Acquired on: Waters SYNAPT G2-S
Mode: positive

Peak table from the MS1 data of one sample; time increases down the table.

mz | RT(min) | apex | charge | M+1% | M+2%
826.565 | 2.51 | 6.1e2 | - | - | -
693.170 | 2.57 | 9.1e2 | - | - | -
849.566 | 2.57 | 9.0e2 | - | - | -
788.546 | 2.57 | 8.6e2 | - | - | -
542.266 | 2.57 | 7.2e2 | - | - | -
237.196 | 2.57 | 7.0e2 | - | - | -
268.262 | 2.57 | 6.2e2 | - | - | -
839.562 | 2.65 | 1.3e3 | - | - | -
149.023 | 2.65 | 1.3e3 | - | - | -
326.377 | 2.65 | 1.2e3 | - | - | -
448.341 | 2.65 | 1.0e3 | - | - | -
621.393 | 2.65 | 1.0e3 | - | - | -
662.399 | 2.65 | 9.7e2 | - | - | -
832.528 | 2.65 | 9.5e2 | - | - | -
515.536 | 2.65 | 9.1e2 | - | - | -
560.239 | 2.65 | 9.1e2 | - | - | -
664.420 | 2.65 | 8.3e2 | - | - | -
571.275 | 2.65 | 7.2e2 | - | - | -
837.233 | 2.65 | 7.1e2 | - | - | -
136.087 | 2.71 | 9.8e2 | - | - | -
540.276 | 2.71 | 7.9e2 | - | - | -
112.087 | 2.71 | 7.9e2 | - | - | -
616.357 | 2.71 | 7.7e2 | - | - | -
138.092 | 2.71 | 7.1e2 | - | - | -
149.071 | 2.71 | 6.4e2 | - | - | -
319.114 | 2.71 | 5.4e2 | - | - | -
520.304 | 2.79 | 1.2e3 | - | - | -
214.253 | 2.79 | 8.3e2 | - | - | -
618.315 | 2.79 | 8.0e2 | - | - | -
614.183 | 2.79 | 7.6e2 | - | - | -
356.067 | 2.79 | 7.3e2 | - | - | -
139.123 | 2.79 | 6.1e2 | - | - | -
483.295 | 2.85 | 1.1e3 | - | - | -
676.423 | 2.85 | 8.7e2 | - | - | -
375.214 | 2.85 | 6.5e2 | - | - | -
245.099 | 2.93 | 1.3e3 | - | - | -
526.326 | 2.93 | 1.1e3 | - | - | -
229.159 | 2.93 | 8.6e2 | - | - | -
125.108 | 2.93 | 4.3e2 | - | - | -
539.272 | 2.99 | 1.0e3 | - | - | -
